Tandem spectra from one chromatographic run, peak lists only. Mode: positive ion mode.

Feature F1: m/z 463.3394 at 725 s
{"mzs": [50.0557, 57.0706, 59.0499, 71.0861, 72.9018, 72.9603, 87.8740, 117.8721, 330.8379, 343.1960, 463.3393], "intensities": [38, 111, 36, 138, 32, 32, 37, 40, 35, 38, 999]}

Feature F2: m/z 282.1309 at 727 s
{"mzs": [69.0706, 72.0450, 83.0859, 109.8672, 124.0732, 213.8673, 215.8354, 247.8978, 282.1310], "intensities": [14, 13, 14, 13, 15, 16, 299, 13, 999]}

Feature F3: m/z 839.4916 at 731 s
{"mzs": [124.0700, 157.9742, 169.9984, 220.9909, 221.0103, 221.0224, 270.9858, 301.2119, 313.2749, 329.0269, 339.2881, 422.9207, 578.5232, 583.2523, 839.4904], "intensities": [56, 49, 62, 169, 204, 216, 174, 84, 78, 215, 56, 61, 80, 999, 963]}

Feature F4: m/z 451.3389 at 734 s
{"mzs": [87.0161, 135.0350, 166.9062, 214.9677, 240.8240, 361.2361, 363.8747, 392.9269, 402.7841, 451.3400], "intensities": [39, 33, 30, 999, 37, 34, 34, 34, 36, 962]}

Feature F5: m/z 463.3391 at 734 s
{"mzs": [62.0826, 160.0262, 175.8169, 178.9372, 216.0753, 216.0886, 229.0840, 235.2648, 300.7675, 301.6854, 353.2003, 450.3991, 463.3389], "intensities": [15, 16, 20, 16, 147, 181, 18, 17, 16, 25, 18, 17, 999]}

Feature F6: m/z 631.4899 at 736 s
{"mzs": [54.9410, 56.9007, 56.9804, 96.8823, 124.0440, 155.9409, 268.1042, 295.1385, 319.2252, 374.2209, 553.2657, 585.5337, 586.4899, 631.4915], "intensities": [16, 18, 16, 17, 19, 16, 24, 18, 70, 21, 18, 22, 18, 999]}

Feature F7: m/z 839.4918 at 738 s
{"mzs": [85.9314, 124.1180, 133.8794, 171.0796, 209.1522, 220.7690, 220.7825, 270.9857, 301.2104, 329.0281, 423.3445, 472.3795, 583.2519, 757.9446, 802.3752, 839.4912], "intensities": [33, 35, 33, 39, 39, 100, 219, 133, 59, 220, 41, 39, 999, 47, 40, 902]}

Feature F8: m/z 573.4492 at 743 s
{"mzs": [92.0235, 123.0277, 123.9756, 149.0251, 158.0990, 220.9874, 221.0083, 221.0246, 221.0362, 221.2347, 256.1131, 279.9517, 291.1924, 319.2257, 396.0701, 446.7629, 497.1023, 500.9485, 521.1478, 532.9698, 573.4501], "intensities": [24, 27, 24, 21, 21, 26, 74, 108, 68, 21, 24, 23, 208, 41, 22, 22, 26, 27, 23, 27, 999]}

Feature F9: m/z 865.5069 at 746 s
{"mzs": [146.1161, 220.9726, 220.9936, 221.0050, 221.0158, 231.1526, 244.1808, 270.9861, 301.0864, 327.2266, 329.0275, 512.0341, 583.2514, 609.2676, 865.5069], "intensities": [50, 139, 120, 185, 106, 48, 51, 187, 48, 55, 285, 48, 782, 501, 999]}

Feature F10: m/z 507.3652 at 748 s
{"mzs": [115.1305, 305.2090, 358.3783, 466.6823, 507.3654], "intensities": [11, 12, 12, 12, 999]}

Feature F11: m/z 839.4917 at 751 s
{"mzs": [64.0136, 78.0149, 85.0314, 163.0536, 204.2223, 270.9854, 288.9969, 301.2110, 301.6822, 329.0274, 376.0851, 489.8869, 536.8242, 547.6577, 558.8055, 571.4204, 583.2517, 716.9039, 839.4907], "intensities": [37, 31, 29, 34, 31, 154, 53, 101, 89, 247, 36, 41, 36, 65, 42, 36, 999, 144, 903]}

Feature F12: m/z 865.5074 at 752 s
{"mzs": [169.0214, 214.7479, 248.1729, 255.0374, 270.9856, 288.9969, 329.0275, 417.0703, 466.4452, 480.7097, 583.2523, 609.2673, 680.6236, 865.5068], "intensities": [59, 390, 50, 47, 158, 53, 212, 40, 41, 41, 567, 334, 43, 999]}

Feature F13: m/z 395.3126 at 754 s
{"mzs": [60.9233, 63.0928, 106.8563, 212.0225, 250.0271, 275.2248, 395.3126], "intensities": [18, 19, 18, 21, 21, 20, 999]}

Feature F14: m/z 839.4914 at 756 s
{"mzs": [238.0267, 270.9858, 288.9958, 301.2111, 313.2712, 329.0278, 345.2768, 425.1078, 538.8214, 546.3567, 583.2519, 583.3040, 641.9644, 704.5606, 832.2233, 839.4901], "intensities": [33, 129, 47, 87, 35, 175, 29, 34, 34, 32, 999, 50, 32, 30, 32, 802]}

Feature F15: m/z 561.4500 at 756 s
{"mzs": [59.0618, 71.9974, 85.8685, 101.9468, 112.9952, 165.8792, 305.2083, 374.9087, 383.3158, 392.8058, 413.0193, 470.9022, 491.0332, 494.4042, 514.1627, 528.3680, 561.4479], "intensities": [6, 6, 7, 6, 8, 8, 359, 7, 7, 7, 8, 9, 8, 7, 7, 7, 999]}

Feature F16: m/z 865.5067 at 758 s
{"mzs": [197.0210, 215.0270, 217.9394, 270.9852, 301.2109, 301.7077, 329.0272, 342.2422, 356.6799, 358.8632, 583.2512, 609.2687, 815.8066, 865.5060], "intensities": [43, 999, 41, 121, 41, 66, 178, 43, 37, 36, 494, 298, 38, 673]}

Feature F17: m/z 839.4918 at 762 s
{"mzs": [156.8747, 170.8091, 187.9688, 190.8276, 227.9477, 270.9860, 277.9260, 301.2109, 301.7050, 313.2727, 320.7258, 329.0274, 362.3037, 521.0301, 583.2521, 616.1628, 715.8254, 839.4913], "intensities": [33, 28, 36, 30, 28, 150, 31, 72, 70, 43, 35, 221, 35, 34, 999, 39, 33, 818]}

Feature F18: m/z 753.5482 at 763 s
{"mzs": [72.0927, 153.8785, 193.0714, 243.0138, 358.8695, 753.5489], "intensities": [25, 28, 33, 29, 31, 999]}

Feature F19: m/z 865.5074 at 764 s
{"mzs": [63.0603, 75.8923, 188.1731, 199.8793, 220.0055, 220.0191, 224.0541, 270.9856, 286.8397, 301.2123, 327.2266, 329.0280, 486.9772, 494.0159, 583.2521, 609.2677, 825.8011, 865.5079], "intensities": [35, 40, 48, 39, 279, 93, 42, 130, 44, 57, 54, 154, 42, 43, 678, 370, 40, 999]}

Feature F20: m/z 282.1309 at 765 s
{"mzs": [72.0450, 123.9449, 142.1683, 253.8756, 259.7164, 282.1309], "intensities": [12, 10, 8, 9, 9, 999]}

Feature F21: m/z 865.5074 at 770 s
{"mzs": [270.9861, 319.3582, 327.2266, 329.0278, 384.8721, 500.5167, 583.2515, 609.2675, 859.8002, 865.5063], "intensities": [127, 41, 49, 146, 41, 47, 652, 355, 51, 999]}

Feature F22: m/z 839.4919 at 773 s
{"mzs": [95.9403, 101.0166, 124.0428, 234.2938, 270.9848, 282.0406, 288.9971, 301.2122, 329.0279, 349.0092, 374.0212, 447.1391, 583.2518, 785.9717, 839.4901], "intensities": [29, 28, 30, 27, 154, 33, 35, 67, 221, 29, 34, 31, 999, 36, 932]}

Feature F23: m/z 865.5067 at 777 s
{"mzs": [65.0516, 75.9615, 121.8580, 215.8084, 229.0775, 270.9856, 301.2103, 310.3249, 329.0279, 379.4297, 558.1592, 583.2515, 609.2678, 712.4960, 721.8672, 865.5073], "intensities": [51, 47, 47, 50, 46, 131, 109, 51, 159, 62, 71, 703, 391, 144, 61, 999]}

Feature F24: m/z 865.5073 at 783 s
{"mzs": [86.9570, 100.0309, 112.8626, 270.9859, 288.9966, 301.2119, 327.2269, 329.0274, 583.2516, 609.2678, 723.4729, 737.0003, 865.5072], "intensities": [54, 45, 50, 137, 58, 57, 55, 249, 564, 368, 56, 49, 999]}

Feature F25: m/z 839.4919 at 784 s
{"mzs": [62.0393, 100.0330, 117.8461, 124.0661, 129.1295, 193.0646, 254.2304, 270.9858, 301.2114, 329.0266, 337.8245, 362.0184, 410.9658, 411.4148, 583.2514, 717.4653, 839.4909], "intensities": [29, 30, 30, 40, 29, 30, 33, 211, 98, 198, 42, 44, 36, 39, 999, 118, 973]}

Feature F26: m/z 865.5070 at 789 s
{"mzs": [75.9876, 77.0557, 77.9188, 88.8808, 146.1700, 270.9866, 301.2100, 301.7068, 327.2278, 329.0273, 583.2525, 609.2697, 706.2097, 861.0575, 865.5063], "intensities": [47, 41, 46, 53, 45, 140, 44, 102, 69, 236, 640, 340, 47, 48, 999]}

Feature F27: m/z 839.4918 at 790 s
{"mzs": [71.9208, 270.9856, 301.2122, 313.2744, 329.0278, 440.2966, 583.2519, 641.3276, 707.9246, 839.4904], "intensities": [32, 201, 71, 63, 227, 37, 999, 37, 36, 881]}

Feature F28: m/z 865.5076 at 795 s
{"mzs": [116.1116, 184.0693, 235.8512, 270.9857, 329.0273, 462.5004, 583.2521, 609.2678, 669.4212, 706.6847, 718.8534, 842.8502, 865.5069], "intensities": [41, 43, 47, 74, 194, 47, 532, 378, 51, 53, 179, 45, 999]}

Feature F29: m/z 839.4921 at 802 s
{"mzs": [127.0395, 145.9207, 205.2301, 230.1738, 270.9854, 288.9950, 301.2121, 301.7077, 313.2733, 314.2772, 329.0275, 339.2889, 340.2918, 468.3248, 547.7805, 578.5209, 583.2518, 716.9689, 717.0424, 839.4916], "intensities": [30, 28, 29, 29, 125, 31, 84, 61, 82, 66, 192, 39, 49, 35, 42, 105, 999, 71, 49, 714]}

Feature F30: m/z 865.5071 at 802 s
{"mzs": [173.9420, 270.9864, 272.2800, 329.0277, 583.2523, 609.2685, 757.1781, 865.5078], "intensities": [47, 131, 47, 171, 562, 295, 50, 999]}

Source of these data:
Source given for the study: environmental samples
Study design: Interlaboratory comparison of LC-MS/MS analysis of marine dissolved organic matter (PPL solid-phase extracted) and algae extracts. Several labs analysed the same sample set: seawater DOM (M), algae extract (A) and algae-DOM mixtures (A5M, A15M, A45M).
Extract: PPL solid-phase extraction
Material: algae extract 15% in marine DOM
Method: laboratory 8
Project: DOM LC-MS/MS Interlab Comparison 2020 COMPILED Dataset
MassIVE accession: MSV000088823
